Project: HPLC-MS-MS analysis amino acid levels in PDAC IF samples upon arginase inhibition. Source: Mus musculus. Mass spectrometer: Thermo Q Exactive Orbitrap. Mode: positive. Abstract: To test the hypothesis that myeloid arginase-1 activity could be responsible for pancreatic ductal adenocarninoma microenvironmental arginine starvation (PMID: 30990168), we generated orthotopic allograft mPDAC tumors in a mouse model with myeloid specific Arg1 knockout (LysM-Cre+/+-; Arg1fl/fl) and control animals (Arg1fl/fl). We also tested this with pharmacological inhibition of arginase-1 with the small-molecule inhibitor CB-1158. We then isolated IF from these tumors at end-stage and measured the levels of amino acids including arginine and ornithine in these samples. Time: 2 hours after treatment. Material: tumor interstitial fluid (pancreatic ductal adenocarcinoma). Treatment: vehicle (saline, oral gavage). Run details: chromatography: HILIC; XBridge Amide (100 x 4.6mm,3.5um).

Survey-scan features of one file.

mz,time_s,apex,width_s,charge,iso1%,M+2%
436.1957,234,2.2e5,10,-,-,-
212.2006,234,2.2e5,10,1,14,-
340.2322,234,1.3e5,10,-,-,-
384.2586,234,1.3e5,10,-,-,-
296.2064,234,9.0e4,12,-,-,-
401.1585,234,8.9e4,10,1,30,-
283.1171,234,8.7e4,9,-,-,-
295.2110,234,7.8e4,9,-,-,-
251.1850,234,5.7e4,10,-,-,-
256.1751,234,3.0e4,12,-,-,-
356.2636,235,5.7e5,10,1,17,-
330.3361,235,4.8e5,9,1,19,-
312.2377,235,1.1e5,9,-,-,-
472.3106,235,9.9e4,9,-,-,-
333.1668,235,8.5e4,9,-,-,-
361.1615,235,7.8e4,9,-,-,-
493.2404,235,7.5e4,7,-,-,-
405.1882,235,7.3e4,10,-,-,-
339.2371,235,7.0e4,9,-,-,-
400.2896,237,7.5e5,9,1,21,-
421.2191,237,4.6e5,9,1,23,-
316.3204,237,3.5e5,9,1,21,-
377.1929,237,3.2e5,9,1,19,-
466.1743,237,2.9e5,9,-,-,-
263.2002,237,1.9e5,9,-,-,-
414.2872,237,1.4e5,10,2,51,-
405.2448,237,1.1e5,7,-,-,-
361.2189,237,1.1e5,9,-,-,-
449.2142,237,7.0e4,9,-,-,-
262.9818,237,4.2e4,9,-,-,-
181.0198,237,3.3e4,9,-,-,-
444.3159,238,7.7e5,9,1,24,-
488.3421,238,6.5e5,7,1,26,-
465.2451,238,5.1e5,9,1,22,-
313.3209,238,4.6e5,7,-,-,-
368.4243,238,3.5e5,7,1,29,-
458.3129,238,2.4e5,9,2,37,-
480.3261,238,2.2e5,7,-,-,-
436.3001,238,1.8e5,9,-,-,-
401.2286,238,1.7e5,6,-,-,-
299.1386,238,1.7e5,7,-,-,-
428.2847,238,1.1e5,9,-,-,-
285.1096,238,1.1e5,11,-,-,-
449.2713,238,1.0e5,10,-,-,-
422.3471,238,8.8e4,7,-,-,-
108.0806,238,5.9e4,10,-,-,-
398.2891,238,4.9e4,7,-,-,-
298.2220,240,8.1e5,7,-,-,-
431.1771,240,7.1e5,11,1,17,-
319.1510,240,6.8e5,8,1,15,-
281.1955,240,5.7e5,7,1,11,-
451.3051,240,2.9e5,7,2,36,-
407.2789,240,2.9e5,6,-,-,-
429.2916,240,2.9e5,6,2,37,-
303.1773,240,2.7e5,10,-,-,-
312.3617,240,2.6e5,7,-,-,-
473.3179,240,2.2e5,6,-,-,-
286.3100,240,1.9e5,8,-,-,-
282.1908,240,1.8e5,7,-,-,-
303.1198,240,1.6e5,8,-,-,-
326.2164,240,1.3e5,6,-,-,-
401.1924,240,1.3e5,8,-,-,-
468.1914,240,1.1e5,6,-,-,-
334.3095,240,1.0e5,6,-,-,-
237.1692,240,1.0e5,6,-,-,-
347.1463,240,1.0e5,7,-,-,-
172.1330,240,8.2e4,56,-,-,-
394.2583,240,7.4e4,6,-,-,-
330.2635,240,7.0e4,6,-,-,-
127.0864,240,5.2e4,12,-,-,-
258.2789,241,8.1e5,8,1,16,-
407.2032,241,7.7e5,8,1,26,-
431.2391,241,6.9e5,7,-,-,-
430.3002,241,6.7e5,8,1,22,-
451.2294,241,6.6e5,8,1,16,-
474.3259,241,5.4e5,7,1,23,-
495.2557,241,4.6e5,8,1,21,-
212.1641,241,4.2e5,7,-,-,-
96.8021,241,4.0e5,8,-,-,-
347.2034,241,3.8e5,11,1,15,-
282.2788,241,3.0e5,7,-,-,-
325.2218,241,2.4e5,6,-,-,-
242.2839,241,1.9e5,7,-,-,-
387.4938,241,1.7e5,7,-,-,-
215.1751,241,1.7e5,8,-,-,-
89.0589,241,1.6e5,6,-,-,-
101.0952,241,1.4e5,6,-,-,-
314.3413,241,1.4e5,16,-,-,-
435.2560,241,1.3e5,8,-,-,-
318.2785,241,1.1e5,6,-,-,-
466.3103,241,1.1e5,7,-,-,-
422.2843,241,1.1e5,7,-,-,-
97.0529,241,8.7e4,6,-,-,-
228.1593,241,8.6e4,7,-,-,-
346.3094,241,7.9e4,6,-,-,-
89.0573,241,7.2e4,7,-,-,-
91.0582,241,5.8e4,55,-,-,-
150.0581,241,5.5e4,55,-,-,-
208.1620,241,5.3e4,81,-,-,-
60.0809,241,4.4e4,13,-,-,-
328.2324,242,8.1e5,7,1,14,-
302.3049,242,7.8e5,7,1,16,-
467.1795,242,6.6e5,9,1,14,-
482.3594,242,6.1e5,7,-,-,-
482.3229,242,5.9e5,7,1,27,-
494.3235,242,5.6e5,7,1,38,-
267.1799,242,5.5e5,9,1,13,-
438.2966,242,4.9e5,7,-,-,-
393.1874,242,4.7e5,13,1,21,-
370.2583,242,4.5e5,8,1,34,93
299.1612,242,3.9e5,7,-,-,-
218.9816,242,3.9e5,27,-,-,-
460.3103,242,3.7e5,7,-,-,-
398.3250,242,3.6e5,6,-,-,-
353.2319,242,3.6e5,7,-,-,-
416.2846,242,3.5e5,7,1,22,-
454.2915,242,3.3e5,7,1,21,-
372.3100,242,3.2e5,7,-,-,-
467.2242,242,2.8e5,10,-,-,-
370.2942,242,2.6e5,7,-,-,-
480.3440,242,2.5e5,7,1,28,-
464.3135,242,2.3e5,7,-,-,-
446.2953,242,2.2e5,10,-,-,-
343.2952,242,2.1e5,7,-,-,-
469.1952,242,2.0e5,7,-,-,-
329.3155,242,1.9e5,8,-,-,-
478.2917,242,1.9e5,7,-,-,-
402.2684,242,1.8e5,9,-,-,-
490.3213,242,1.6e5,9,-,-,-
396.3100,242,1.6e5,6,-,-,-
480.3086,242,1.6e5,7,-,-,-
343.1879,242,1.5e5,6,-,-,-
468.3075,242,1.4e5,7,-,-,-
184.0730,242,1.4e5,8,-,-,-
460.7493,242,1.3e5,6,-,-,-
444.2986,242,1.1e5,7,-,-,-
335.2207,242,1.1e5,10,-,-,-
190.1435,242,1.0e5,17,-,-,-
298.2736,242,9.2e4,6,-,-,-
423.2734,242,8.7e4,7,-,-,-
489.3134,242,8.4e4,7,-,-,-
268.1309,242,8.2e4,13,-,-,-
391.1878,242,7.9e4,7,-,-,-
392.2774,242,7.7e4,13,-,-,-
422.3243,242,7.4e4,7,-,-,-
446.3236,242,7.3e4,8,-,-,-
124.9996,242,7.1e4,8,-,-,-
479.2812,242,6.8e4,7,-,-,-
401.2612,242,6.0e4,8,-,-,-
268.2030,242,5.7e4,14,-,-,-
349.1617,244,8.0e5,17,1,13,6
481.2399,244,4.5e5,9,1,24,-
437.2138,244,4.5e5,10,1,21,-
228.2682,244,3.6e5,6,-,-,-
423.1981,244,3.4e5,9,1,13,85
333.1876,244,2.4e5,45,1,19,-
246.2061,244,1.7e5,24,-,-,-
279.6465,244,1.6e5,6,-,-,-
485.1805,244,1.3e5,10,-,-,-
402.3577,244,1.3e5,9,-,-,-
288.1601,244,1.2e5,6,-,-,-
368.2792,244,1.2e5,6,-,-,-
302.1754,244,1.1e5,7,-,-,-
377.2141,244,1.1e5,8,-,-,-
223.1536,244,1.1e5,10,-,-,-
484.2058,244,1.0e5,6,-,-,-
464.3352,244,9.0e4,6,-,-,-
475.2684,244,7.9e4,26,-,-,-
240.0275,244,7.7e4,19,-,-,-
337.1440,244,6.2e4,49,-,-,-
299.1485,244,6.1e4,7,-,-,-
465.2657,244,5.7e4,7,-,-,-
158.0122,245,1.9e5,24,-,-,-
104.1069,245,1.4e5,7,-,-,-
224.0876,245,1.4e5,16,-,-,-
161.9926,245,6.5e4,35,-,-,-
240.0652,247,3.2e5,16,-,-,-
185.0210,247,3.1e5,24,-,-,-
339.0170,247,3.1e5,14,-,-,-
139.0177,247,1.8e5,22,-,-,-
218.0333,247,1.7e5,17,-,-,-
225.0716,247,1.7e5,23,-,-,-
262.2010,247,1.6e5,24,-,-,-
98.9748,247,1.1e5,21,-,-,-
263.0312,247,9.9e4,10,-,-,-
182.0256,247,9.9e4,24,-,-,-
206.0272,247,7.5e4,19,-,-,-
156.9837,247,7.2e4,20,-,-,-
395.9668,247,6.2e4,13,-,-,-
185.0586,247,6.0e4,11,-,-,-
124.0239,247,6.0e4,20,-,-,-
216.0274,247,5.8e4,23,-,-,-
214.9626,247,5.3e4,22,-,-,-
158.9958,247,5.0e4,16,-,-,-
282.0132,247,5.0e4,14,-,-,-
209.9870,247,3.5e4,11,-,-,-
206.0772,248,4.2e5,20,-,-,-
199.9988,248,4.2e5,46,-,-,-
200.9964,248,3.8e5,46,-,-,-
183.0612,248,3.0e5,20,-,-,-
297.9906,248,3.0e5,14,1,14,-
129.1384,248,2.5e5,16,-,-,-
211.2729,248,1.6e5,13,-,-,-
354.9405,248,1.6e5,13,-,-,-
198.0103,248,1.3e5,26,-,-,-
122.0842,248,1.1e5,61,-,-,-
226.0476,248,1.0e5,19,-,-,-
323.0397,248,9.1e4,13,-,-,-
379.9939,248,9.1e4,13,-,-,-
184.0452,248,9.0e4,22,-,-,-
338.9661,248,8.2e4,16,-,-,-
208.0746,248,6.1e4,13,-,-,-
358.0114,248,5.8e4,9,-,-,-
154.2150,248,5.3e4,16,-,-,-
270.8846,248,5.1e4,17,-,-,-
256.9732,248,4.6e4,10,-,-,-
259.0600,248,4.5e4,11,-,-,-
452.9174,248,4.4e4,14,-,-,-
279.9586,248,4.1e4,17,-,-,-
280.0963,248,4.1e4,67,-,-,-
97.9912,248,3.9e4,19,-,-,-
273.2282,249,1.0e5,26,-,-,-
300.9458,249,8.7e4,42,-,-,-
254.9608,249,6.0e4,17,-,-,-
180.0441,249,5.9e4,14,-,-,-
175.0010,249,4.6e4,22,-,-,-
214.9424,249,4.4e4,17,-,-,-
314.9728,249,4.3e4,9,-,-,-
176.1132,249,3.1e4,54,-,-,-
294.9288,251,5.2e5,22,1,7,21
196.9521,251,4.9e5,24,-,-,-
146.0187,251,2.5e5,52,-,-,-
288.2277,251,2.3e5,23,-,-,-
262.9818,251,2.1e5,22,-,-,-
213.9341,251,1.6e5,20,-,-,-
170.1286,251,1.5e5,44,-,-,-
181.0195,251,1.2e5,10,-,-,-
83.0576,251,9.0e4,24,-,-,-
436.9432,251,7.3e4,17,-,-,-
230.9163,251,7.3e4,17,-,-,-
260.0439,251,6.8e4,19,-,-,-
392.9054,251,5.7e4,23,-,-,-
121.0872,251,5.7e4,49,-,-,-
203.1830,251,5.5e4,58,-,-,-
280.9538,251,5.3e4,26,-,-,-
198.9504,251,4.5e4,12,-,-,-
148.0966,251,4.1e4,64,-,-,-
94.9295,251,3.7e4,17,-,-,-
213.1229,251,3.7e4,61,-,-,-
278.9552,252,6.5e5,22,-,-,-
215.2227,252,3.0e5,19,1,15,-
153.0899,252,1.7e5,67,-,-,-
376.9315,252,1.5e5,22,-,-,-
102.0548,252,1.4e5,49,-,-,-
113.1072,252,1.0e5,77,-,-,-
197.9603,252,7.5e4,22,-,-,-
254.9108,252,6.0e4,19,-,-,-
420.9689,252,5.5e4,14,-,-,-
185.0917,252,3.2e4,70,-,-,-
204.0155,252,3.2e4,7,-,-,-
186.9952,254,1.5e5,41,-,-,-
360.9578,254,1.3e5,22,-,-,-
203.0076,254,1.1e5,43,-,-,-
163.1326,254,9.9e4,29,-,-,-
284.9719,254,7.6e4,23,-,-,-
316.9195,254,7.3e4,44,-,-,-
61.0286,254,6.5e4,48,-,-,-
200.0042,254,5.2e4,28,-,-,-
344.9832,254,5.0e4,19,-,-,-
89.1072,254,4.1e4,20,-,-,-
304.0075,254,3.6e4,19,-,-,-
104.9922,255,7.9e5,49,-,-,-
117.1133,255,1.6e5,67,-,-,-
257.2333,255,1.2e5,20,-,-,-
122.9642,255,9.6e4,60,-,-,-
245.1355,255,9.2e4,44,-,-,-
220.9412,255,9.0e4,42,-,-,-
215.9313,255,5.9e4,22,-,-,-
232.9134,255,4.3e4,22,-,-,-
361.2188,255,4.0e4,13,-,-,-
121.9695,255,3.6e4,45,-,-,-
108.0807,255,3.3e4,32,-,-,-
83.0623,257,1.7e5,10,-,-,-
158.1650,258,1.7e5,48,-,-,-
468.2281,258,3.2e4,13,-,-,-
218.9430,260,6.4e5,45,-,-,-
289.1617,260,5.0e5,42,1,13,-
335.1459,260,3.8e5,45,-,-,-
202.9689,260,3.7e5,44,-,-,-
379.1722,260,2.1e5,46,-,-,-
225.0291,260,1.6e5,44,-,-,-
292.1233,260,1.1e5,38,-,-,-
184.0027,260,1.0e5,36,-,-,-
244.0342,260,8.8e4,27,-,-,-
192.2306,260,8.5e4,20,-,-,-
231.1812,260,6.4e4,38,-,-,-
75.0755,260,5.1e4,58,-,-,-
259.2126,260,4.1e4,31,-,-,-
286.2122,260,3.9e4,35,-,-,-
240.9532,260,3.3e4,35,-,-,-
297.1902,260,3.2e4,29,-,-,-
74.0600,261,3.4e5,51,-,-,-
236.9150,261,5.6e4,48,-,-,-
138.9381,262,4.0e5,71,-,-,-
234.9168,262,2.7e5,51,-,-,-
184.1806,262,1.7e5,67,-,-,-
158.1538,262,1.4e5,68,-,-,-
137.9434,262,6.1e4,45,-,-,-
174.1318,262,3.4e4,64,-,-,-
311.2171,264,7.8e4,35,-,-,-
276.1495,264,6.3e4,35,-,-,-
325.2329,264,6.1e4,39,-,-,-
75.0440,267,7.7e4,35,-,-,-
192.1498,268,2.2e5,13,-,-,-
192.1438,268,3.8e4,25,-,-,-
275.1461,270,5.2e5,35,-,-,-
270.1908,270,3.9e5,35,-,-,-
83.0577,270,1.0e5,35,-,-,-
293.1179,270,6.3e4,38,-,-,-
336.1493,270,5.7e4,29,-,-,-
363.1976,270,4.9e4,33,-,-,-
212.2007,270,3.6e4,32,-,-,-
230.1150,271,7.9e5,35,1,21,7
409.1825,271,5.2e5,25,1,18,7
174.1487,271,4.4e5,34,-,-,-
453.2087,271,4.1e5,31,1,17,-
314.2167,271,2.8e5,38,1,14,-
432.2794,271,2.6e5,26,1,18,-
497.2349,271,2.1e5,25,1,18,-
206.9818,271,2.0e5,33,-,-,-
319.1720,271,1.8e5,35,-,-,-
191.0078,271,1.8e5,35,-,-,-
476.3054,271,1.7e5,22,1,25,-
349.1824,271,1.4e5,26,-,-,-
290.1270,271,1.3e5,31,-,-,-
301.2229,271,7.4e4,32,-,-,-
175.0339,271,7.2e4,33,-,-,-
437.2343,271,5.2e4,22,-,-,-
137.0708,271,3.2e4,55,-,-,-
282.1906,271,3.0e4,10,-,-,-
208.9797,271,2.9e4,25,-,-,-
243.1699,271,2.9e4,6,-,-,-
261.1305,276,8.1e5,26,1,8,-
365.1563,276,7.8e5,25,1,16,7
300.2010,276,5.7e5,35,-,-,-
344.2271,276,4.8e5,28,1,15,-
305.1563,276,4.3e5,26,1,12,-
388.2532,276,3.5e5,28,1,16,-
301.2843,276,1.3e5,19,-,-,-
233.2007,276,1.1e5,22,-,-,-
393.2083,276,8.5e4,22,-,-,-
341.2273,276,5.8e4,26,-,-,-
218.1074,276,4.6e4,34,-,-,-
297.2014,277,1.2e5,25,-,-,-
233.0782,278,5.3e5,34,1,8,8
192.1470,278,6.5e4,22,-,-,-
194.1171,278,3.5e4,44,-,-,-
213.1595,278,3.1e4,83,-,-,-
177.0390,278,2.9e4,35,-,-,-
217.1043,280,5.5e5,32,-,-,-
283.1747,280,8.5e4,35,-,-,-
121.9743,280,6.3e4,12,-,-,-
354.2350,280,5.4e4,15,-,-,-
155.0869,280,5.3e4,67,-,-,-
257.1785,280,4.9e4,35,-,-,-
253.1750,280,4.0e4,34,-,-,-
175.1521,280,4.0e4,35,-,-,-
208.9182,280,3.4e4,34,-,-,-
288.2527,280,3.4e4,22,-,-,-
194.0655,280,3.3e4,7,-,-,-
180.1091,280,3.3e4,45,-,-,-
109.0759,280,3.0e4,56,-,-,-
192.2563,280,3.0e4,34,-,-,-
107.9667,281,6.6e4,54,-,-,-
193.1587,281,3.4e4,16,-,-,-
148.9932,281,3.0e4,51,-,-,-
192.1503,283,1.9e5,22,-,-,-
209.1381,283,8.8e4,44,-,-,-
192.1284,283,3.2e4,36,-,-,-
253.1643,284,2.7e5,36,1,12,-
353.2314,284,2.1e5,25,-,-,-
114.0912,284,1.9e5,71,-,-,-
467.1794,284,1.7e5,16,-,-,-
470.3689,284,5.5e4,25,-,-,-
271.1942,284,4.6e4,35,-,-,-
250.2010,284,4.3e4,26,-,-,-
211.0839,284,3.4e4,29,-,-,-
475.3244,286,7.3e5,26,1,23,3
398.3116,286,3.5e5,29,1,22,-
453.3426,286,3.4e5,28,-,-,-
362.2406,286,2.3e5,28,1,17,-
192.1509,286,2.1e5,28,-,-,-
192.1683,286,1.6e5,32,-,-,-
194.1633,286,1.2e5,28,-,-,-
378.2144,286,1.1e5,28,-,-,-
236.1662,286,4.4e4,28,-,-,-
192.1736,286,3.8e4,38,-,-,-
193.1561,289,6.5e4,32,-,-,-
138.0912,289,5.1e4,48,-,-,-
176.0915,289,3.9e4,57,-,-,-
